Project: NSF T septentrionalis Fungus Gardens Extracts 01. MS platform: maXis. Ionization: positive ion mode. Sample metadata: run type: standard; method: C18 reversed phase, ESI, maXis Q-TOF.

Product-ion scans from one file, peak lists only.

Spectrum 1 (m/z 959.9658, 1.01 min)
strong (>30%): 957.993
medium (5-30%): 187.092 204.088 335.175 363.127 432.937 498.480 528.237 723.565 812.786

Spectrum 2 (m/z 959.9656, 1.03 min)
strong (>30%): 957.986
medium (5-30%): 197.044 229.154 345.164 565.738 566.431 649.579 673.219 834.649 901.999

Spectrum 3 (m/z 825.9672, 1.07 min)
strong (>30%): 825.966
medium (5-30%): 822.013
weak (<5%): 254.970 275.061 456.172 584.990 693.940 693.983 800.083 823.020

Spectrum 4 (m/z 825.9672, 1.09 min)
strong (>30%): 825.967
medium (5-30%): 822.004 823.010
weak (<5%): 176.035 466.929 560.806 563.904 570.833 693.950 764.822

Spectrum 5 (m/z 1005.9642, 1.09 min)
strong (>30%): 943.988 1005.957
medium (5-30%): 502.710 584.879 733.863 757.036 889.036 901.175 944.063 945.054

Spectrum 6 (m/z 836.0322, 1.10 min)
strong (>30%): 807.998 836.039
medium (5-30%): 338.904 395.062 519.073 536.996 595.903 675.985 790.005 809.013

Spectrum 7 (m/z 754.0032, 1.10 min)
strong (>30%): 711.956 713.947
medium (5-30%): 331.223 374.267 541.998 579.952 593.931 597.940 712.965 714.956

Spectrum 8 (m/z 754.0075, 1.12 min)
strong (>30%): 711.960
medium (5-30%): 404.702 579.934 712.957 713.948 714.960
weak (<5%): 482.083 675.971 709.408 712.031

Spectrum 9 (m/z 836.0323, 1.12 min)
strong (>30%): 807.998 836.028
medium (5-30%): 452.838 578.968 597.704 627.698 675.965 714.568 720.809 809.000

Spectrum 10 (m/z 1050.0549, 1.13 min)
strong (>30%): 922.007 1005.971 1023.968
medium (5-30%): 548.026 922.140 923.005 945.011 995.949 1006.979 1047.984

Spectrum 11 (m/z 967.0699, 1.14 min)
strong (>30%): 922.015
medium (5-30%): 368.968 411.906 520.017 535.889 555.285 612.661 713.284 923.018 924.018

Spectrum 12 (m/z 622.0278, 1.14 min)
strong (>30%): 622.029
medium (5-30%): 306.947 385.043 416.963 458.861 464.548 473.073 475.984 540.003 558.019

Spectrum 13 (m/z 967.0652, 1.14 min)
strong (>30%): 922.008 923.014
medium (5-30%): 211.045 590.029 590.993 630.642 635.814 707.588 910.123 922.091

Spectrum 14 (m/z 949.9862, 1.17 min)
strong (>30%): 922.014 945.998
medium (5-30%): 386.478 636.828 752.696 802.992 923.004 941.016 943.267 946.178

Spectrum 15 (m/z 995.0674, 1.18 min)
strong (>30%): 922.008
medium (5-30%): 923.015
weak (<5%): 541.167 582.856 626.961 777.787 785.890 800.118 800.936 943.806

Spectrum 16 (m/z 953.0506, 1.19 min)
strong (>30%): 922.005
medium (5-30%): 433.479 496.462 548.849 603.864 605.191 743.985 787.939 902.004 923.002

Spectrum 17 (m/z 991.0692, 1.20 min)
strong (>30%): 922.010
medium (5-30%): 402.870 534.828 722.902 801.741 802.012 830.573 922.132 923.011 949.982

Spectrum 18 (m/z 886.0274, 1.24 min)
strong (>30%): 843.980
medium (5-30%): 377.891 474.970 592.047 602.986 667.583 686.128 690.503 824.631 844.987

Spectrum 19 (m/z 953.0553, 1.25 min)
strong (>30%): 922.014
medium (5-30%): 442.489 458.093 489.501 492.894 507.505 507.997 657.976 902.085 923.021

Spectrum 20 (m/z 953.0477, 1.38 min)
strong (>30%): 922.012
medium (5-30%): 424.477 507.504 508.498 705.127 748.893 789.951 812.853 922.196 923.005

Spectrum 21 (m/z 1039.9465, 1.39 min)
strong (>30%): 922.004
medium (5-30%): 189.044 254.836 427.160 505.135 558.932 584.521 605.905 763.237 923.054

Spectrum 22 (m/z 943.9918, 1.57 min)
strong (>30%): 943.994
weak (<5%): 346.985 395.990 433.966 451.488 480.483 508.001 754.922 859.702 901.984
